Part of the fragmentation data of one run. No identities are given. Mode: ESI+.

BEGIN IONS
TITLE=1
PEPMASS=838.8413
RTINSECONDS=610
106.9497 16
184.0723 36
207.9964 22
226.9522 100
231.1402 20
283.1242 21
300.1259 15
362.9270 69
363.9390 28
430.9132 97
431.9247 15
432.9194 20
434.8991 23
459.3087 15
498.9084 41
499.9077 17
539.0236 15
577.7887 17
602.8201 19
603.2404 18
616.7918 15
636.8920 15
652.5199 15
653.8084 18
660.2411 16
670.7970 20
704.4543 20
709.7690 22
711.8330 21
722.4602 18
728.8131 15
738.7758 15
768.5907 18
769.6052 18
771.5058 16
777.5344 17
END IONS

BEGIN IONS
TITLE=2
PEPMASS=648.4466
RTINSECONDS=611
153.0577 32
157.1049 41
158.9613 72
175.9536 32
226.9529 100
239.9673 41
242.9268 25
243.9359 36
266.9661 29
283.1711 42
308.9052 35
336.9236 27
362.9393 38
375.8932 35
375.9272 29
376.8971 28
380.9338 33
383.1433 33
383.3537 25
430.9156 29
444.8726 28
447.9142 30
462.8128 26
466.8657 28
468.8608 27
472.8102 27
479.1776 33
534.8801 30
538.8388 27
578.3821 36
580.1975 28
589.4478 32
594.8185 31
627.5743 30
645.4604 33
646.6047 67
END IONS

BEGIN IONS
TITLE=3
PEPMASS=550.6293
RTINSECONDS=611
98.9822 11
128.9554 23
140.9588 17
158.9673 18
163.9378 10
193.0837 11
226.9582 10
227.9560 22
230.9254 21
232.9227 17
271.1086 18
280.8683 16
282.3211 14
298.9238 17
299.9121 10
309.2831 22
313.1829 25
329.2516 15
347.9266 17
348.0305 13
351.2197 13
372.1597 10
375.2568 20
378.3396 14
390.8640 10
395.1645 10
397.0063 10
412.2099 11
415.3149 9
464.5227 16
504.3897 12
508.3127 13
543.2690 10
548.2904 14
548.4256 11
550.6351 100
END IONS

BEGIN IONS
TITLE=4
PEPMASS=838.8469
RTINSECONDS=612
107.9709 11
158.0943 14
158.9646 13
184.0699 13
209.0012 12
219.9240 13
226.9519 100
227.9590 12
249.1702 14
270.9840 16
294.9425 14
301.0817 11
352.9038 11
360.9311 11
362.9290 57
363.9319 11
364.9387 12
376.9241 11
411.0430 12
430.9208 62
431.9190 23
434.8991 11
498.6803 11
498.9012 29
500.9005 11
564.8215 15
621.7447 16
635.7825 14
653.5550 12
703.4686 34
704.4637 14
735.2909 12
767.3103 17
772.5731 14
778.6200 13
810.7432 15
END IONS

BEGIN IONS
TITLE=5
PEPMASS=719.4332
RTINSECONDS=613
135.1158 25
158.9688 26
184.0746 88
185.0817 23
197.9672 18
200.9550 42
211.1039 21
226.9500 100
228.1304 25
242.9337 57
270.9784 21
310.9344 61
312.0157 23
312.9233 21
330.9004 22
356.3781 28
362.9226 27
376.9512 24
378.9176 29
379.9207 19
380.8558 21
380.9610 18
402.8090 24
420.8533 31
446.8975 28
448.8971 22
502.3447 20
540.8942 19
546.2838 21
584.0052 19
650.8399 19
679.4567 23
705.7927 22
708.7620 20
717.8138 19
719.4341 70
END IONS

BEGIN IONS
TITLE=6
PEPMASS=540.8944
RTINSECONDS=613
107.0835 18
128.9531 19
129.9903 23
135.0052 41
158.9588 11
173.0799 18
174.9571 34
200.9516 100
202.1303 5
221.9652 12
226.9545 36
237.1179 19
242.9113 15
265.9720 10
267.0539 23
267.9686 19
279.1565 5
282.2910 16
282.3211 16
285.1807 20
294.8636 19
300.8849 11
309.9065 17
322.8764 16
325.1046 10
353.2703 13
387.2015 11
446.9133 17
492.5572 15
495.9065 13
517.3400 16
520.2865 12
537.5762 29
537.6181 16
538.5844 31
538.6282 29
END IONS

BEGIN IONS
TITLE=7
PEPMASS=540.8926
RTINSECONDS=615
129.9879 27
130.9861 13
133.0946 4
135.0039 23
136.0056 12
158.9713 12
181.0802 11
182.9516 8
197.9700 14
200.9539 100
201.9493 13
202.9574 10
226.9557 25
227.9500 11
265.2649 9
265.9687 8
285.3017 13
286.3141 10
289.2213 10
309.1327 13
346.8434 6
368.2157 9
398.9001 11
407.0621 10
418.8877 5
470.8064 9
472.3709 11
489.8401 9
522.5224 8
537.5763 22
538.3723 15
538.4832 10
538.5899 30
538.6303 15
539.3009 9
539.3748 8
END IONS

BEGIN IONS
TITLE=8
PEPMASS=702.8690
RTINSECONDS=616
137.1290 7
147.0992 6
150.1320 7
158.9629 15
179.1837 7
184.0731 21
185.0790 7
196.1150 8
226.9536 100
227.9555 9
243.2091 8
247.2357 7
261.2253 7
279.2737 8
294.9416 17
307.1448 7
337.2816 14
338.2771 6
339.2863 10
340.2993 9
362.9309 24
363.9382 9
368.8958 6
371.9255 6
390.1403 8
404.9087 6
430.9126 11
439.3180 6
441.3267 6
527.5203 7
534.8593 7
557.4858 6
641.5565 6
667.2361 21
667.2772 6
701.2845 7
END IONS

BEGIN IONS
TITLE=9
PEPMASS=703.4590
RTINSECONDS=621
129.9880 6
140.9612 4
158.9655 12
159.0341 4
159.9666 4
179.1757 4
184.0749 9
185.0763 4
217.0881 5
226.9520 60
227.0315 5
227.9610 6
256.2984 5
263.2396 4
280.6916 5
294.9391 9
295.9452 4
298.9238 5
335.9481 4
337.2697 13
338.2730 9
339.2865 10
362.9303 14
371.2465 4
430.9171 7
431.9160 5
435.8999 4
436.4195 5
464.3254 4
559.5070 4
562.5270 4
612.8788 4
651.1954 4
667.2475 6
667.4147 4
703.4588 100
END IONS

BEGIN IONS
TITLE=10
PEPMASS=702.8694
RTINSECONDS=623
90.9754 5
133.0831 5
144.1046 5
158.9672 9
162.0271 6
183.0674 5
184.0744 17
200.9606 5
216.9194 4
226.9523 100
227.9574 4
228.9608 4
231.1009 5
278.3391 6
280.2483 4
281.1452 5
282.2843 4
294.9409 18
309.3076 4
337.2767 14
338.2847 4
339.2914 4
340.3067 5
362.9306 11
364.9615 4
366.9031 5
391.2890 5
404.3963 5
430.9218 4
447.3257 4
501.0876 4
520.1594 4
522.2086 6
551.6555 5
568.2606 5
590.9128 4
END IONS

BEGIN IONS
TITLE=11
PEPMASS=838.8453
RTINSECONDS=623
158.9665 17
189.1407 9
210.9420 9
226.9523 100
242.9330 9
265.1709 9
269.2243 8
270.9808 9
311.0146 10
316.2060 11
362.9272 76
420.8982 8
430.9169 79
437.1806 11
452.8018 11
480.4026 9
480.8869 9
498.8962 21
499.8943 11
524.8269 8
544.8009 11
559.5035 8
563.8429 9
566.8743 10
595.8334 10
614.7969 8
635.8929 8
642.8425 11
715.0385 9
743.5655 8
768.5880 9
769.6164 9
774.4938 8
781.5299 10
835.6902 8
836.0527 9
END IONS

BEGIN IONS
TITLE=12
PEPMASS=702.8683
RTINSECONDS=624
117.0507 4
140.9541 5
158.9654 11
159.9691 7
184.0769 17
200.9493 4
226.9525 100
227.9562 11
228.9577 6
235.1819 4
265.9590 4
284.3008 4
294.9388 6
321.2335 6
334.3523 6
337.2717 5
339.2890 4
343.1211 4
362.9321 26
363.9281 14
364.2583 4
365.9012 4
382.8356 4
393.2441 4
421.3066 4
430.9179 17
431.1470 4
443.2772 6
480.8127 4
499.1693 4
514.7766 4
533.8012 4
539.2824 4
559.5007 4
562.5346 5
699.4987 4
END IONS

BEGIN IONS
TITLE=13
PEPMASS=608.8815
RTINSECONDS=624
129.9903 8
135.0043 9
150.1271 9
158.9663 7
158.9864 9
197.9728 9
200.0954 10
200.9533 100
201.9606 7
226.9551 9
227.9545 6
229.0782 6
254.2824 6
255.2353 8
265.9668 7
268.9380 7
270.9784 9
271.2167 10
273.0914 8
287.0457 6
298.9169 7
309.3216 8
336.9281 14
337.0726 7
339.1182 10
341.1626 8
342.1375 8
363.9433 6
403.1685 6
415.8829 7
422.8562 7
547.3635 7
556.8375 7
589.6072 8
591.6290 7
606.7698 6
END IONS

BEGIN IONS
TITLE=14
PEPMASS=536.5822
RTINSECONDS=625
129.9884 32
158.9644 25
168.0609 11
197.9731 13
198.9765 9
200.9506 7
205.0438 12
226.9553 16
227.9530 10
230.9224 6
231.0645 10
236.2453 10
262.2557 11
265.1352 9
265.9673 7
266.9628 8
268.2977 10
275.1607 6
280.2716 8
282.3077 10
283.3185 10
284.3008 10
284.3243 11
285.3353 6
309.1292 6
332.8909 11
335.1315 8
341.0083 7
401.1730 7
405.2452 11
420.2329 10
426.7859 11
466.4163 8
479.3998 8
533.3875 8
536.5828 100
END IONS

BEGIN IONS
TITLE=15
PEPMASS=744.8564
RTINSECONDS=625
129.9858 48
158.9627 38
159.9741 53
184.0724 67
200.9552 38
226.9507 100
228.9577 36
270.9764 64
333.9557 31
338.9606 38
386.2505 34
391.2733 29
401.9366 45
404.9163 94
406.9497 62
430.9172 34
469.9411 96
472.9070 88
480.5422 38
489.3557 33
540.8987 50
540.9382 33
541.8940 35
541.9293 31
565.8625 29
572.8004 60
608.8677 47
609.8131 39
609.9114 43
631.8394 32
675.4544 41
681.1404 36
702.3495 41
741.5457 29
742.3395 38
742.5701 46
END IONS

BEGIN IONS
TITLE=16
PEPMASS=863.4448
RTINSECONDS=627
135.0065 24
158.9638 71
242.9299 23
294.9456 42
353.2591 18
387.2877 28
406.9497 21
414.9337 25
419.9555 18
434.8817 23
465.2117 20
520.7951 19
521.2948 19
524.8327 25
546.9119 18
569.2858 24
591.1982 27
592.8495 18
639.3152 23
642.8425 21
666.4948 25
682.7776 24
706.8188 24
726.5529 31
727.8033 21
745.5911 21
748.8498 22
762.3182 25
781.8943 20
794.6158 21
795.4983 18
796.5202 20
796.6627 18
797.6215 44
818.6448 21
863.4331 100
END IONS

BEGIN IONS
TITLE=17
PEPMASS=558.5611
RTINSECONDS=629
90.9754 34
123.0380 30
129.9948 37
142.1617 37
143.1030 45
158.9626 35
174.9360 32
200.9557 43
216.9226 100
217.0822 32
218.9246 35
226.9546 61
228.9457 28
230.9315 48
240.9202 39
242.9299 28
249.1734 27
277.1418 39
282.2743 34
310.9233 39
322.1723 42
326.3222 31
330.8799 29
330.9113 38
332.8800 32
348.8813 42
348.9185 44
350.9139 30
357.1487 32
402.8518 60
433.3358 36
450.8262 32
498.1071 29
555.3686 39
556.4807 36
558.5579 78
END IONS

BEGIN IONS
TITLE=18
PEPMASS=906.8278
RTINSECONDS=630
155.0635 13
158.9649 11
218.9129 10
226.9519 41
257.0956 9
279.1399 9
294.9422 8
362.9206 20
363.9395 11
364.9235 10
368.9072 12
382.2985 8
388.9541 9
430.9167 100
431.9105 10
431.9384 8
432.9216 10
455.9028 12
498.8991 31
499.9276 10
524.9181 9
559.9650 9
563.8948 10
566.8885 20
567.9286 11
595.9548 9
634.8939 16
643.0544 11
660.8703 10
683.7868 9
706.7552 9
719.9001 8
750.4028 10
750.7953 10
800.6314 10
819.6815 11
END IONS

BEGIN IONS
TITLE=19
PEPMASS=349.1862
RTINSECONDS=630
171.0957 16
235.1270 12
240.0536 18
263.0685 24
282.8698 17
291.1979 9
331.1792 12
347.2439 19
349.1862 100
END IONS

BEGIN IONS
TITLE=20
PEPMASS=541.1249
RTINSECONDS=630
129.9880 17
134.0146 15
135.0025 56
152.1333 16
160.9725 17
165.0891 19
174.9492 17
181.0829 17
197.0721 17
198.9541 18
200.9538 57
208.9494 15
211.0982 18
221.1506 22
226.9504 14
233.1142 22
255.2926 18
266.9661 21
268.9338 13
270.9805 17
282.3094 14
295.1541 16
310.9338 12
320.2320 16
329.2083 12
332.8909 18
336.9228 14
360.3377 16
403.1765 12
422.4634 15
507.2902 16
538.5879 17
539.2824 22
539.3911 13
539.5900 16
541.1235 100
END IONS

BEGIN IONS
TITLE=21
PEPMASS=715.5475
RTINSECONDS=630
129.9903 11
150.1295 11
158.9638 17
176.9370 9
184.0766 12
226.9531 29
237.9860 11
239.9576 8
242.9175 9
265.9674 10
269.9498 11
294.9476 11
329.2408 10
330.2527 10
345.1628 11
362.9542 16
366.9107 9
375.9434 13
376.9048 9
383.3070 12
399.8785 16
420.9023 10
449.9350 15
467.8530 10
517.4169 10
519.8054 9
580.7633 9
646.0457 9
647.5622 100
648.2328 11
648.5633 17
649.5726 11
652.1353 10
680.8133 9
696.9590 10
713.4694 9
END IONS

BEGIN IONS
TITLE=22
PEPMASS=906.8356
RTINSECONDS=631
158.9650 29
160.9700 18
216.9268 26
221.1151 20
226.9544 100
281.0818 20
294.9401 19
362.9274 39
363.9268 21
401.9427 20
430.9158 82
447.9194 32
496.1813 28
498.0183 24
498.9015 58
500.9183 18
527.9272 19
566.8840 38
575.7717 20
605.8241 21
651.8710 23
678.8673 18
697.8104 19
704.4556 19
713.7831 24
757.9232 26
760.8244 20
761.7908 26
767.8727 25
770.4835 21
791.4731 24
803.8783 31
833.8157 31
840.6223 24
844.8167 22
851.4472 22
END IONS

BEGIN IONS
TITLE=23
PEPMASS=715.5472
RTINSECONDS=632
129.9880 7
135.0025 7
158.9688 9
200.9573 6
226.9565 20
235.1850 6
243.9523 9
265.9622 12
268.9436 7
270.9873 7
294.9497 8
299.1027 7
304.9757 8
329.2498 6
336.9248 7
337.9244 6
341.1259 6
345.1701 8
362.9378 8
371.9217 6
378.9128 7
393.2836 6
398.8807 6
445.3747 7
453.8823 7
461.2942 7
467.8745 8
468.8565 7
534.8486 8
563.3657 7
569.7798 7
646.5212 7
647.5613 100
648.5681 37
649.5650 29
712.8369 8
END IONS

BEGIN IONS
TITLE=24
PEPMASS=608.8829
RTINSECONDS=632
129.9857 12
135.0096 16
137.0591 11
140.9565 10
150.1320 11
158.9658 18
177.1223 14
200.9512 100
201.9502 19
202.9517 12
213.9676 9
218.9718 12
226.9519 44
249.1671 10
265.9625 47
270.9823 11
289.1400 10
293.2187 9
305.2469 13
320.1928 13
327.2936 11
334.9894 10
336.9306 19
355.0793 9
374.8367 11
405.1130 11
420.8597 11
443.2730 9
488.8319 10
566.4166 11
575.3754 10
605.4127 9
606.3729 10
606.4352 13
606.8875 15
607.3779 11
END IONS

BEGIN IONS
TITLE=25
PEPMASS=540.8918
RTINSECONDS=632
109.0282 26
118.9662 20
130.9861 20
135.0031 50
158.9588 47
197.0833 9
197.9728 14
200.9530 100
201.9550 29
226.9556 54
235.1758 18
238.2470 18
263.1266 16
265.9590 14
267.1320 15
270.9761 16
294.1737 15
301.2060 13
324.1938 14
333.9448 19
335.2809 15
336.9301 14
339.1548 21
340.8943 11
344.8079 17
352.1005 13
366.8993 16
405.1771 17
420.8288 17
439.2220 14
500.2682 11
537.5943 18
538.3446 19
538.5894 31
538.6282 20
539.3702 8
END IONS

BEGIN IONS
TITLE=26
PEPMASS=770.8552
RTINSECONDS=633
135.0002 7
145.9597 8
150.1222 7
151.1457 7
158.9663 19
159.1194 8
164.0066 11
184.0783 22
185.0763 10
200.9493 8
226.9532 100
265.9720 9
276.9331 9
294.9420 20
362.9280 64
363.9355 13
366.9756 11
421.2535 8
430.9174 28
431.9195 13
433.2364 8
434.9282 7
446.9290 7
453.8781 9
477.8716 7
485.1953 9
498.8971 7
501.9121 9
528.0187 7
534.8455 8
563.5405 7
565.3325 8
629.5469 9
640.7905 8
710.5486 8
767.7569 8
END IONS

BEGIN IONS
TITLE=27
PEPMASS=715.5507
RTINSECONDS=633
135.0013 12
147.1089 8
158.9640 9
184.0746 17
200.9519 9
226.9530 23
242.9361 10
263.1686 11
265.9732 11
310.9198 9
329.2625 11
336.9264 9
337.9354 9
352.8889 8
372.9626 9
375.9472 8
378.9226 14
380.8523 8
420.8794 14
473.8990 8
475.2995 8
519.7918 10
524.3528 8
534.8486 15
556.8610 10
576.4930 8
578.5352 9
612.8345 9
647.5687 100
647.6537 10
647.7566 8
648.5627 60
649.5679 22
652.1657 9
713.5651 10
713.9905 9
END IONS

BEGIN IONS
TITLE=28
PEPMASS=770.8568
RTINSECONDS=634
115.1144 11
137.0055 13
158.9624 39
159.9666 11
174.9413 11
181.0855 13
184.0695 25
200.9493 17
216.9239 11
226.9537 100
227.9543 22
242.9609 9
249.1671 12
256.1678 9
289.1400 13
292.9563 12
294.9450 21
298.9066 11
310.9233 12
319.1466 9
362.9282 78
363.9377 12
364.9330 20
413.2650 9
430.9168 35
431.9231 11
432.3090 9
469.9302 9
470.8366 13
489.4085 15
498.9141 23
522.8636 10
564.5662 10
709.5145 12
768.4739 9
768.5945 17
END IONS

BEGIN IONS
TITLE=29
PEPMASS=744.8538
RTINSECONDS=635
151.1261 29
158.9655 43
184.0786 30
200.9550 71
226.9545 86
227.9560 33
336.9234 47
338.9533 35
375.7581 32
381.2990 29
404.9200 43
430.9160 27
434.9033 29
469.9252 71
470.8582 27
470.9446 34
472.9066 100
473.9077 28
474.9391 62
481.1575 27
491.8993 38
498.8958 61
540.8969 44
565.9904 30
566.1277 27
606.4365 30
607.2946 29
608.8760 27
648.5622 32
659.7554 29
667.7542 38
686.3184 30
718.8593 30
741.6619 36
742.7788 28
743.3531 27
END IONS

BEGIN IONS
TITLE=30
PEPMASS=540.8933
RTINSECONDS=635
120.0540 17
135.0040 19
158.9638 13
197.9739 14
200.9558 100
226.9500 35
237.1056 16
243.9453 12
254.2824 13
265.9588 16
267.9653 17
268.9293 15
268.9523 26
270.9777 33
271.9973 17
325.0364 13
330.8859 18
336.9341 30
337.9275 12
353.3077 13
359.1751 17
375.0371 19
403.0287 12
404.9124 14
407.0701 18
437.1806 12
471.3549 13
482.5293 15
490.2895 14
492.5704 12
497.3124 15
534.8547 17
538.3368 21
538.5940 19
539.2639 12
539.3148 14
END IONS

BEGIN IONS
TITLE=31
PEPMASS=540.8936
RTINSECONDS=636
129.9903 7
132.9867 8
134.0192 10
135.0057 14
137.0311 9
140.9541 10
158.9663 14
163.0700 18
183.0620 12
200.9530 100
207.0923 12
208.9437 7
222.0868 11
226.9566 19
254.2824 14
257.3094 10
258.2776 10
265.9709 24
268.9370 11
270.9808 11
271.0332 13
271.1282 9
291.1605 12
298.9238 8
323.1197 14
325.1082 8
325.1979 7
337.0324 10
370.2846 11
380.8639 8
483.3690 8
488.8231 8
494.5512 12
537.6245 8
538.6032 10
539.2732 9
END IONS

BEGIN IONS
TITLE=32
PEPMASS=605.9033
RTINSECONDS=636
140.9541 14
158.9621 41
194.9711 17
197.9812 27
200.9513 100
201.9493 16
211.0924 24
226.9520 23
227.0915 19
230.9224 16
245.1092 23
264.9473 13
265.8000 14
265.9667 56
268.9664 24
268.9925 15
294.9446 20
334.8765 20
336.9213 16
352.1901 17
360.2244 20
369.2016 33
394.8758 22
416.9023 22
419.2666 14
421.2535 19
424.8680 14
434.8950 18
437.9133 24
442.8750 25
517.3807 17
566.4355 19
590.4436 25
602.5367 19
603.4214 54
603.4995 16
END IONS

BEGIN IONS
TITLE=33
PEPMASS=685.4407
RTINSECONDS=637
123.0425 25
150.1259 26
177.1144 26
189.0942 23
200.9550 21
223.1677 18
226.9561 30
228.9668 17
249.1483 25
250.1482 17
270.9873 18
310.9058 21
330.8823 17
336.9264 25
351.1339 21
354.2698 19
356.1790 23
362.9265 22
409.7609 21
421.8582 18
431.2958 19
465.2136 18
482.2670 18
491.2506 22
493.3260 24
540.1331 19
546.4977 17
548.9803 17
551.3190 18
559.4188 23
627.4846 22
649.3683 19
683.4412 48
683.4763 21
683.6376 18
685.4315 100
END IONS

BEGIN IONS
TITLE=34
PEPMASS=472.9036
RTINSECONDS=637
86.9993 28
118.0562 32
121.1140 41
122.0906 34
123.0403 33
128.1476 35
129.9903 100
135.0038 52
160.9649 31
172.1151 26
193.0805 28
197.0780 39
200.9419 26
200.9606 75
203.0652 38
204.1784 30
224.9701 32
226.9535 23
231.1009 37
269.1329 29
270.9775 39
273.1342 25
312.8776 25
322.8013 18
323.1340 23
324.0970 13
325.1584 36
348.8961 26
388.3891 30
390.6555 15
411.2649 25
413.2166 13
424.2079 26
429.3842 23
470.2279 30
471.3177 50
END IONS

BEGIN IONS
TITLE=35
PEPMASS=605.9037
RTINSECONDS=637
122.0312 14
136.0033 14
136.1170 18
141.1645 13
158.9666 22
196.0648 9
197.0721 11
197.9840 14
200.9538 100
226.9538 50
255.0923 11
265.9635 66
266.9693 9
267.2751 10
313.2719 12
321.1194 14
336.9332 23
345.2774 17
351.1824 12
357.8863 11
392.2265 11
408.1992 11
438.9218 12
459.3343 18
524.2389 12
527.4061 10
552.5768 11
556.8328 12
566.4450 11
588.8343 15
590.6516 11
602.8641 16
603.2893 10
603.4017 10
603.5142 18
603.5533 19
END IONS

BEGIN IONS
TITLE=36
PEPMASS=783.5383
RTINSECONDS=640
146.9955 16
158.9647 34
174.9545 9
182.8494 9
184.0757 12
185.0797 12
186.0822 10
219.9270 11
226.9548 37
261.0774 13
263.2558 12
270.9873 9
286.9344 10
310.9444 12
367.9140 12
375.9434 11
411.8746 11
416.8982 10
430.9140 11
442.2428 10
446.8922 11
446.9343 12
489.8401 10
508.1512 9
512.3096 9
534.8501 13
574.8456 10
602.8414 9
645.3832 11
647.5619 100
648.5651 56
648.6534 10
665.4633 9
715.4110 9
721.4656 10
781.6050 10
END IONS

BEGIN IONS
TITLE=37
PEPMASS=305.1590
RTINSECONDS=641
91.0560 26
212.2381 45
213.2422 29
274.1251 5
276.1620 12
305.1607 100
END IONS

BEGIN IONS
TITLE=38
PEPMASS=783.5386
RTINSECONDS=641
157.0849 11
158.0167 10
158.9665 49
184.0775 18
197.9751 13
200.9578 11
208.0011 10
242.9223 9
249.1703 8
268.0533 10
309.9940 8
310.9303 10
336.9337 8
377.9913 8
378.9194 16
404.9167 10
412.9456 10
430.9103 9
442.1131 8
444.8709 11
446.9133 8
515.9060 13
527.8815 10
562.4543 10
575.7860 9
576.8419 8
597.4717 20
647.5620 100
648.5683 74
649.5713 22
650.0988 11
651.4188 9
779.3088 9
780.5593 14
780.7984 10
781.5517 8
END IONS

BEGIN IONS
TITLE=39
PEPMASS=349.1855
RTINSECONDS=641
105.9128 2
142.9530 18
174.0081 20
217.1262 16
289.1400 11
291.1639 13
309.1886 16
349.1865 100
END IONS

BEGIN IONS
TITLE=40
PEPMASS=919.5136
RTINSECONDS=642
158.9628 25
200.9522 8
226.9538 100
228.9698 7
261.1482 7
265.9622 6
294.9404 27
295.9411 8
313.9663 7
341.1700 7
362.9226 6
415.2298 9
430.9184 7
445.9839 7
446.9019 8
472.8988 8
498.9292 8
514.9075 6
576.9805 9
609.8820 6
634.8695 8
647.5516 11
648.5735 11
651.7693 7
666.0375 8
671.8283 8
672.6178 8
723.5251 7
760.8463 8
780.5426 10
781.7664 9
788.7096 7
829.8035 6
852.6614 11
874.6228 7
916.5735 7
END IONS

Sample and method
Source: Homo sapiens
Instrument: maXis
Study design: Mucus samples from cystic fibrosis patients (paired lung and sinus), non-CF sinusitis patients and healthy controls were profiled by LC-MS/MS. The design allows comparing sample site (lung vs sinus) within patients.
Preparation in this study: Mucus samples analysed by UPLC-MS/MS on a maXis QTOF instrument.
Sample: material: sinus mucus
Data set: CF sinusitis samples
Keywords: cystic fibrosis, sinusitis, sputum
